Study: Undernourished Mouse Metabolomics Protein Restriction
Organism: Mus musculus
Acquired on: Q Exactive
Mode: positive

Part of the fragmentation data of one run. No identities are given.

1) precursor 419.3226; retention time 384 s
(57.0710, 534)  (71.0867, 1000)  (85.1026, 484)  (105.0717, 43)  (127.1499, 67)  (149.0257, 764)

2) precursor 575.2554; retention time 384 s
(56.0506, 127)  (76.0225, 45)  (79.0552, 49)  (84.0457, 471)  (88.0406, 74)  (91.0555, 64)  (105.0714, 41)  (130.0520, 1000)
(232.1302, 40)

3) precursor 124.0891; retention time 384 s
(81.0459, 27)  (83.0615, 164)  (96.0459, 79)  (107.0620, 48)  (124.0890, 1000)

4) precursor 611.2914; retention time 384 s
(56.0506, 111)  (67.0553, 56)  (79.0553, 67)  (81.0711, 47)  (84.0457, 547)  (88.0407, 207)  (91.0557, 109)  (93.0712, 50)
(95.0871, 48)  (105.0716, 68)  (117.0717, 62)  (119.0875, 62)  (126.0241, 43)  (129.0720, 50)  (130.0520, 1000)  (131.0877, 43)

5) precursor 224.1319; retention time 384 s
(56.9434, 31)  (58.0663, 140)  (60.0820, 77)  (77.0397, 37)  (79.0554, 237)  (91.0556, 203)  (93.0714, 681)  (95.0506, 52)
(97.9703, 44)  (105.0464, 34)  (113.9656, 132)  (119.0508, 80)  (121.0667, 212)  (141.9608, 86)  (155.9771, 60)  (159.9718, 37)
(165.0572, 336)  (200.9751, 41)  (224.1316, 1000)

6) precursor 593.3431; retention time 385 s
(96.0823, 49)  (120.0830, 42)  (124.0777, 208)  (136.0782, 40)  (138.0932, 77)  (180.1045, 1000)  (303.1748, 488)  (559.3662, 45)

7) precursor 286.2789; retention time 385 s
(55.0554, 166)  (56.0507, 183)  (57.0710, 100)  (67.0554, 136)  (69.0709, 119)  (71.0867, 49)  (79.0554, 70)  (81.0711, 104)
(82.0664, 44)  (83.0869, 51)  (93.0712, 41)  (95.0869, 96)  (97.1027, 51)  (238.2557, 110)  (250.2563, 73)  (268.2672, 1000)

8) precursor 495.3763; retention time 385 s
(67.0551, 95)  (69.0710, 139)  (79.0554, 107)  (81.0711, 426)  (93.0711, 49)  (95.0869, 227)  (107.0871, 122)  (109.1031, 244)
(119.0873, 66)  (121.1031, 137)  (123.1188, 62)  (135.1185, 81)  (137.0989, 66)  (147.1195, 54)  (149.0992, 64)  (165.0935, 1000)
(177.0931, 62)  (191.1096, 67)  (203.1103, 77)  (205.1253, 153)  (423.3331, 64)  (441.3418, 88)

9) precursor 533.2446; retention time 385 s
(55.0553, 41)  (56.0507, 84)  (67.0555, 65)  (79.0555, 65)  (81.0711, 65)  (84.0458, 432)  (88.0404, 202)  (91.0556, 85)
(93.0714, 57)  (95.0869, 58)  (105.0718, 96)  (107.0883, 47)  (109.1031, 82)  (115.8794, 44)  (119.0877, 78)  (126.0238, 92)
(127.1132, 46)  (130.0520, 1000)  (462.2763, 67)

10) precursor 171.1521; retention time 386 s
(55.0553, 214)  (72.0455, 1000)  (83.0868, 262)  (89.0723, 851)  (100.1135, 66)  (171.1518, 736)

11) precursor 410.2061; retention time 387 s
(67.0553, 121)  (76.0228, 248)  (79.0554, 152)  (84.0457, 77)  (91.0557, 273)  (93.0713, 121)  (95.0871, 87)  (105.0021, 77)
(105.0716, 186)  (107.0870, 83)  (117.0716, 234)  (118.0339, 122)  (119.0875, 97)  (122.0290, 1000)  (129.0722, 138)  (130.0522, 171)
(131.0877, 207)  (145.1032, 162)  (159.1193, 100)  (164.0401, 427)  (185.1354, 72)  (187.1509, 143)

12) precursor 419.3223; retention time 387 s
(57.0710, 474)  (71.0866, 1000)  (84.0457, 42)  (85.1025, 534)  (130.0519, 156)  (149.0258, 750)

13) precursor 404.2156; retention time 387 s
(55.0553, 57)  (69.0346, 55)  (69.0711, 88)  (71.0867, 64)  (76.0227, 261)  (79.0554, 52)  (81.0711, 62)  (83.0503, 75)
(84.0456, 54)  (93.0714, 119)  (95.0870, 84)  (105.0019, 95)  (105.0716, 222)  (107.0871, 47)  (118.0338, 93)  (121.0668, 94)
(122.0289, 1000)  (130.0521, 57)  (146.0293, 72)  (164.0401, 590)  (223.1728, 366)  (241.1831, 82)

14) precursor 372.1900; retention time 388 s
(56.0506, 123)  (84.0457, 524)  (130.0520, 1000)

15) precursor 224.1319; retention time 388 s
(58.0663, 156)  (60.0819, 98)  (77.0396, 42)  (79.0555, 228)  (91.0557, 164)  (93.0714, 624)  (95.0506, 45)  (97.9702, 32)
(103.0564, 32)  (113.9655, 135)  (114.9499, 30)  (119.0511, 94)  (121.0667, 213)  (137.9664, 34)  (141.9607, 73)  (155.9773, 46)
(156.9847, 26)  (159.9721, 57)  (165.0572, 311)  (200.9756, 36)  (224.1316, 1000)

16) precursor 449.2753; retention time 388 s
(57.0711, 46)  (69.0710, 44)  (76.0226, 159)  (93.0713, 48)  (95.0869, 48)  (118.0338, 75)  (122.0290, 647)  (133.0670, 61)
(146.0293, 68)  (164.0401, 1000)  (223.1727, 362)  (241.1836, 98)

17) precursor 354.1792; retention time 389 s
(56.0506, 218)  (84.0457, 729)  (130.0520, 1000)

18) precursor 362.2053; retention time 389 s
(55.0190, 360)  (55.0554, 439)  (69.0711, 308)  (76.0228, 1000)  (81.0713, 146)  (83.0868, 326)  (84.0458, 226)  (93.0714, 90)
(95.0870, 114)  (97.0664, 94)  (97.1028, 291)  (107.0874, 87)  (118.0340, 896)  (121.1029, 95)  (130.0521, 214)  (146.0294, 902)
(163.1509, 125)  (181.1616, 464)  (256.1768, 359)  (280.1770, 103)  (298.1877, 164)  (316.1985, 218)

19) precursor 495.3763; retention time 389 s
(55.0555, 95)  (67.0553, 78)  (69.0710, 139)  (79.0555, 52)  (81.0712, 358)  (93.0714, 107)  (95.0871, 248)  (105.0720, 67)
(107.0871, 108)  (109.1029, 236)  (119.0875, 47)  (121.1033, 94)  (123.1188, 90)  (130.0520, 48)  (137.0983, 95)  (165.0937, 1000)
(177.0946, 73)  (191.1099, 52)  (205.1256, 172)  (217.1262, 56)  (423.3313, 66)  (441.3441, 82)

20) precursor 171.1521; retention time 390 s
(55.0553, 219)  (72.0455, 1000)  (83.0867, 270)  (89.0723, 886)  (100.1139, 60)  (171.1517, 825)

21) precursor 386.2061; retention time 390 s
(56.0506, 131)  (57.0711, 46)  (67.0554, 125)  (76.0227, 104)  (79.0555, 138)  (81.0711, 115)  (84.0457, 590)  (88.0405, 85)
(91.0555, 44)  (93.0713, 131)  (95.0507, 58)  (95.0868, 57)  (107.0872, 102)  (121.1031, 70)  (122.0290, 214)  (123.1189, 44)
(130.0520, 1000)  (163.1504, 51)  (164.0396, 142)  (205.1619, 89)  (223.1732, 62)

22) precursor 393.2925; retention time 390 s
(57.0710, 294)  (144.0555, 46)  (159.0842, 40)  (179.0366, 75)  (293.1902, 42)  (302.1910, 68)  (337.0106, 44)  (371.2792, 47)
(376.2649, 1000)

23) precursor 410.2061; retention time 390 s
(76.0226, 286)  (79.0554, 191)  (81.0711, 81)  (84.0459, 100)  (91.0556, 280)  (93.0713, 148)  (105.0021, 114)  (105.0715, 137)
(109.1030, 83)  (117.0719, 133)  (118.0341, 88)  (119.0871, 94)  (122.0289, 1000)  (129.0717, 122)  (130.0519, 185)  (131.0876, 204)
(145.1038, 149)  (146.0288, 142)  (159.1194, 105)  (164.0400, 410)  (187.1511, 168)  (238.1465, 82)

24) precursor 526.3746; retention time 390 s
(57.0709, 63)  (67.0553, 81)  (69.0710, 90)  (81.0711, 113)  (88.0406, 94)  (95.0870, 133)  (98.9859, 48)  (105.0715, 65)
(106.0514, 57)  (107.0870, 70)  (109.1029, 93)  (121.1027, 50)  (123.1187, 45)  (135.1190, 63)  (142.0286, 1000)  (147.1192, 65)
(155.0128, 44)  (161.1346, 65)  (341.3104, 142)  (367.3423, 101)

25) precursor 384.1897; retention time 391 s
(56.0507, 128)  (84.0457, 535)  (88.0406, 47)  (130.0520, 1000)

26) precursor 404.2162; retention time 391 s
(57.0710, 82)  (67.0553, 67)  (69.0709, 70)  (71.0868, 67)  (76.0228, 287)  (79.0556, 67)  (81.0712, 84)  (83.0503, 71)
(93.0714, 87)  (95.0872, 72)  (105.0021, 59)  (105.0715, 193)  (107.0876, 60)  (118.0342, 140)  (121.0668, 59)  (122.0290, 1000)
(128.0185, 61)  (130.0519, 61)  (146.0303, 109)  (164.0401, 940)  (223.1727, 735)  (241.1837, 125)

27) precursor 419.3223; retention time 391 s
(57.0711, 406)  (71.0867, 1000)  (85.1025, 535)  (127.1501, 46)  (130.0516, 60)  (149.0258, 692)  (165.0929, 41)

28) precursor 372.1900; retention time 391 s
(56.0507, 139)  (84.0457, 547)  (130.0520, 1000)

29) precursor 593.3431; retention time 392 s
(120.0823, 58)  (124.0778, 198)  (138.0939, 60)  (180.1047, 1000)  (303.1751, 348)

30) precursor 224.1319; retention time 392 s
(56.9434, 34)  (58.0662, 174)  (60.0820, 105)  (77.0398, 42)  (79.0554, 264)  (91.0557, 199)  (93.0713, 754)  (95.0505, 65)
(97.9702, 44)  (113.9655, 135)  (119.0508, 84)  (121.0667, 191)  (141.9609, 77)  (155.9770, 82)  (159.9719, 49)  (165.0572, 340)
(200.9754, 61)  (224.1315, 1000)
